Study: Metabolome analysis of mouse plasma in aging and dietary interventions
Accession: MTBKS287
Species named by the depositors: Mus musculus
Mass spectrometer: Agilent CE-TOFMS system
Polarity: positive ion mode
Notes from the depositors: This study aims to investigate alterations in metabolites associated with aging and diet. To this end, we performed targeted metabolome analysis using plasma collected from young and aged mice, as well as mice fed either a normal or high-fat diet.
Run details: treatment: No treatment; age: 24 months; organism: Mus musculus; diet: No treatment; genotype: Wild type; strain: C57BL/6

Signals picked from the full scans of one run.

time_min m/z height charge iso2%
0.09 67.375 2.5e3 - -
0.13 66.795 3.6e3 - -
0.13 67.002 3.2e3 - -
0.14 135.025 3.0e3 - -
0.15 192.011 7.0e3 - -
0.15 457.354 3.0e3 - -
0.17 116.996 3.9e3 - -
0.17 182.033 3.0e3 - -
0.18 179.023 2.4e3 - -
0.19 369.295 4.3e3 - -
0.20 66.507 5.1e3 - -
0.22 69.000 4.9e3 - -
0.23 107.073 3.6e3 - -
0.24 197.229 2.8e3 - -
0.25 68.020 4.0e3 - -
0.25 67.290 2.5e3 - -
0.25 67.408 2.5e3 - -
0.27 297.245 2.8e3 - -
0.30 68.067 2.8e3 - -
0.32 66.705 4.3e3 - -
0.33 66.879 3.7e3 - -
0.34 64.017 2.9e3 - -
0.34 87.077 2.4e3 - -
0.37 64.976 2.9e3 - -
0.37 135.028 2.3e3 - -
0.38 107.069 4.0e3 - -
0.39 66.724 3.9e3 - -
0.40 68.072 2.9e3 - -
0.43 66.851 3.5e3 - -
0.44 66.230 8.3e3 - -
0.46 369.295 4.1e3 - -
0.47 165.059 4.9e3 - -
0.47 165.002 4.0e3 - -
0.47 84.073 2.3e3 - -
0.48 151.088 4.1e3 - -
0.52 67.002 3.2e3 - -
0.54 66.710 4.0e3 - -
0.54 67.162 3.5e3 - -
0.54 197.224 2.5e3 - -
0.56 165.063 4.9e3 - -
0.56 66.855 3.6e3 - -
0.56 531.386 2.2e3 - -
0.57 68.022 4.1e3 - -
0.57 117.010 2.5e3 - -
0.59 66.029 8.7e3 - -
0.59 457.346 2.7e3 - -
0.62 68.018 4.6e3 - -
0.63 67.461 2.3e3 - -
0.64 66.254 7.6e3 - -
0.65 64.980 2.8e3 - -
0.68 107.069 4.0e3 - -
0.70 129.033 6.8e3 - -
0.70 135.024 2.7e3 - -
0.70 117.011 2.6e3 - -
0.73 66.653 4.3e3 - -
0.74 68.068 2.7e3 - -
0.74 67.408 2.4e3 - -
0.74 122.059 2.3e3 - -
0.75 151.088 4.2e3 - -
0.75 67.171 3.5e3 - -
0.75 377.323 3.0e3 - -
0.75 87.080 2.7e3 - -
0.76 67.295 2.6e3 - -
0.76 267.229 2.4e3 - -
0.77 66.418 5.8e3 - -
0.77 457.346 2.6e3 - -
0.78 165.063 5.3e3 - -
0.79 117.006 2.7e3 - -
0.80 66.338 6.5e3 - -
0.80 67.380 2.4e3 - -
0.82 162.996 3.5e3 - -
0.82 197.229 2.2e3 - -
0.86 165.059 5.1e3 - -
0.86 325.271 3.6e3 - -
0.86 135.024 2.6e3 - -
0.87 297.246 2.8e3 - -
0.87 68.071 2.6e3 - -
0.89 369.295 4.2e3 - -
0.89 83.149 2.6e3 - -
0.90 97.172 3.7e3 - -
0.90 67.290 2.7e3 - -
0.92 67.479 2.3e3 - -
0.94 385.299 2.4e3 - -
0.96 369.302 4.5e3 - -
0.97 129.033 7.7e3 - -
0.99 64.812 2.2e3 - -
1.02 64.017 3.1e3 - -
1.04 68.997 5.9e3 - -
1.04 165.003 3.7e3 - -
1.04 66.842 3.6e3 - -
1.04 67.021 3.3e3 - -
1.04 297.239 3.2e3 - -
1.05 162.991 3.8e3 - -
1.05 122.059 2.3e3 - -
1.06 165.059 5.5e3 - -
1.06 66.493 5.2e3 - -
1.06 66.945 3.5e3 - -
1.06 66.988 3.4e3 - -
1.06 457.353 3.1e3 - -
1.09 64.980 2.5e3 - -
